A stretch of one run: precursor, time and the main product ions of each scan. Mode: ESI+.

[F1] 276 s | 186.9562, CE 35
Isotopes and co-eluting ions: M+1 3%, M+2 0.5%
97.026;158, 115.004;300, 125.001;225, 128.997;80, 143.000;233, 145.941;999, 163.907;93

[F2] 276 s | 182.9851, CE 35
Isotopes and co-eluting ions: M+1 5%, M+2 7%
139.107;28, 141.997;999, 159.723;21

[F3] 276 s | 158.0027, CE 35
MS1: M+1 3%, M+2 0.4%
107.090;300, 117.055;999

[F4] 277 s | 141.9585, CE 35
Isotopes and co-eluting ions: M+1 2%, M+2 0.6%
98.048;999, 114.044;87

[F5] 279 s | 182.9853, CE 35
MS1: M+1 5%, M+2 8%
139.037;28, 141.972;999

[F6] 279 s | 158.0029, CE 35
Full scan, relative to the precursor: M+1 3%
107.061;317, 117.021;999

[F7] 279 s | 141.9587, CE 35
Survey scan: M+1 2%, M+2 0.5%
98.029;999, 113.993;94

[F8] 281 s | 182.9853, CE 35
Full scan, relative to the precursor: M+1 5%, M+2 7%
139.122;34, 142.009;999

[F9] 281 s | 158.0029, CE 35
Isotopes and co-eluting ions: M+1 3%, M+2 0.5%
107.072;320, 117.004;999

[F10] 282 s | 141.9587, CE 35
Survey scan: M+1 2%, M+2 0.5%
98.032;999, 114.008;105

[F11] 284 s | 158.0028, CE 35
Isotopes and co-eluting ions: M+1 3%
107.028;295, 117.055;999

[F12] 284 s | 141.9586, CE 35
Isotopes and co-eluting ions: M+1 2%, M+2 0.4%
98.039;999, 113.993;98

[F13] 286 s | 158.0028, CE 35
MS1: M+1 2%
107.047;301, 117.073;999

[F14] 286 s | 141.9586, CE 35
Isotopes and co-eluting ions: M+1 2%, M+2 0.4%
98.059;999, 114.017;95

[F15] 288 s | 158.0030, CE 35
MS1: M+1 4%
107.051;311, 117.042;999

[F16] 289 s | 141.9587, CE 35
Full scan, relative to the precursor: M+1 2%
98.035;999, 113.979;93

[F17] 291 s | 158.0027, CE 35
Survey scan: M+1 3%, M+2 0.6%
107.060;303, 117.014;999

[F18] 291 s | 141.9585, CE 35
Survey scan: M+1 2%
98.034;999, 114.000;89

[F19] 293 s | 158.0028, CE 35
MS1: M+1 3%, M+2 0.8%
107.033;300, 117.073;999

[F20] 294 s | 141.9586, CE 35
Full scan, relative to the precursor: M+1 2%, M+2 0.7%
98.056;999, 114.013;93

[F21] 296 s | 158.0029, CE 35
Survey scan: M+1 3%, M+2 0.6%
107.034;289, 117.044;999

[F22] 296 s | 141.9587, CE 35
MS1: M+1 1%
98.052;999, 114.002;100

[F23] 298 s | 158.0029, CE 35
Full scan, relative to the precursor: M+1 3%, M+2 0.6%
107.021;288, 117.038;999

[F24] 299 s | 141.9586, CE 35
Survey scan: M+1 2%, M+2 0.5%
98.048;999, 114.023;93

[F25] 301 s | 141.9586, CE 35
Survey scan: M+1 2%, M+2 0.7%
98.022;999, 114.034;95

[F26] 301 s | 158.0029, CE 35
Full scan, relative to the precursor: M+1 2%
107.043;309, 117.064;999

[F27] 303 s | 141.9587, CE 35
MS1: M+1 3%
98.051;999, 114.004;92

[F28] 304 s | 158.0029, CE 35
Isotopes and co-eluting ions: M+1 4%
107.058;310, 114.033;21, 117.040;999

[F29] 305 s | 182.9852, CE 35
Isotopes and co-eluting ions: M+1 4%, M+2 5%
139.067;26, 142.008;999

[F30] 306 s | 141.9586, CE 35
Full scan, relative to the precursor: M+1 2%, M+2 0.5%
98.055;999, 114.051;100

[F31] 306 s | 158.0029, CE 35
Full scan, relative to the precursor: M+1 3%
107.057;305, 117.042;999

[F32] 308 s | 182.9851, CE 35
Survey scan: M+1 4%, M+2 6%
139.035;27, 142.004;999

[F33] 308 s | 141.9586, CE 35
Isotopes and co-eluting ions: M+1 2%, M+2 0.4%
98.050;999, 114.009;111

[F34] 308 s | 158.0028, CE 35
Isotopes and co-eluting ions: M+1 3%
107.047;322, 117.048;999

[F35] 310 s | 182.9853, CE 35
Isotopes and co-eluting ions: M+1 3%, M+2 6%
139.057;24, 142.040;999

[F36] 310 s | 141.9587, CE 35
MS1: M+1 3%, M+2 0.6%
98.029;999, 114.062;106

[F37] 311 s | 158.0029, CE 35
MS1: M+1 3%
107.048;313, 117.003;999

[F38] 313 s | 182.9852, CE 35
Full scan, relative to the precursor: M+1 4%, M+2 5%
139.055;33, 142.011;999

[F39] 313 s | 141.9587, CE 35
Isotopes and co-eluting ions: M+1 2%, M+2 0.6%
98.049;999, 114.031;95

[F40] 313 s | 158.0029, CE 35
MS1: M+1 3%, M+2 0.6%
107.066;304, 117.047;999

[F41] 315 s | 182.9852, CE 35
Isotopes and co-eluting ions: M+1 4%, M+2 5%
139.041;31, 142.033;999

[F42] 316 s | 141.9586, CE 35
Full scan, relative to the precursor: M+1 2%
98.037;999, 113.974;105

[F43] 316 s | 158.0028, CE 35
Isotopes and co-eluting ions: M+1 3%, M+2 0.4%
107.030;305, 117.032;999

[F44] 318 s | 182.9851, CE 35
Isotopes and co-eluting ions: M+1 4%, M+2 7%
139.068;34, 141.988;999

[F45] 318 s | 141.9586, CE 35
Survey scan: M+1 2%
98.012;999, 114.007;103

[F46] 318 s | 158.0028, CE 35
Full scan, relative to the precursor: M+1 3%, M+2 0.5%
107.052;302, 117.032;999

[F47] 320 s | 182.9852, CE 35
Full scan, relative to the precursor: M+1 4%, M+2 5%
139.102;31, 141.997;999

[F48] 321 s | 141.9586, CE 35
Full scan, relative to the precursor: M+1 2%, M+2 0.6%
98.028;999, 114.100;83

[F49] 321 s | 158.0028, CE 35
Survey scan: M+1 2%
107.041;310, 116.983;999

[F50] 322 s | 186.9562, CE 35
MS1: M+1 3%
97.038;163, 115.029;289, 124.998;232, 128.998;89, 142.984;217, 145.950;999, 163.946;104

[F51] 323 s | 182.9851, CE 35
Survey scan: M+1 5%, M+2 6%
139.087;32, 142.006;999

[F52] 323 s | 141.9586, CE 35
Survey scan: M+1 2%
98.062;999, 114.045;102

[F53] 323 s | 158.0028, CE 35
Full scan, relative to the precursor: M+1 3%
107.056;308, 114.135;22, 117.010;999

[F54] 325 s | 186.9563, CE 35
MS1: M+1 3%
97.067;171, 115.020;280, 125.028;240, 129.016;88, 142.917;243, 145.974;999, 163.883;100

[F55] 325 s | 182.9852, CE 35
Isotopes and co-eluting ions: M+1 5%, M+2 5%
139.115;34, 141.988;999

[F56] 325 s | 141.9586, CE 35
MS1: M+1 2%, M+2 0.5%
98.054;999, 113.970;112

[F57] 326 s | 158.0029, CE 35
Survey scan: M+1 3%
107.046;300, 117.030;999

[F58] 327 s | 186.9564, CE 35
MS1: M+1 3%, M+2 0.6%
97.052;159, 115.012;295, 125.020;244, 129.005;90, 142.947;232, 145.949;999, 163.978;97

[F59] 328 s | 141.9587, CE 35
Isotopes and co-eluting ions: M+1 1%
98.051;999, 114.045;104

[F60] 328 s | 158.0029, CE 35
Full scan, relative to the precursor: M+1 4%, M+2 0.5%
107.053;314, 117.059;999

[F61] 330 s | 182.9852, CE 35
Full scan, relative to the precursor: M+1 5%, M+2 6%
139.074;33, 141.996;999, 164.998;25

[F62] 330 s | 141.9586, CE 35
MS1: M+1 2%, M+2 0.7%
98.038;999, 114.100;94

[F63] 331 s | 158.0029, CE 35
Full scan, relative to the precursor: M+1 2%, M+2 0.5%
107.050;317, 117.059;999

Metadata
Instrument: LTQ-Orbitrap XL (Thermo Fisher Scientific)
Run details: blank or medium control
Title: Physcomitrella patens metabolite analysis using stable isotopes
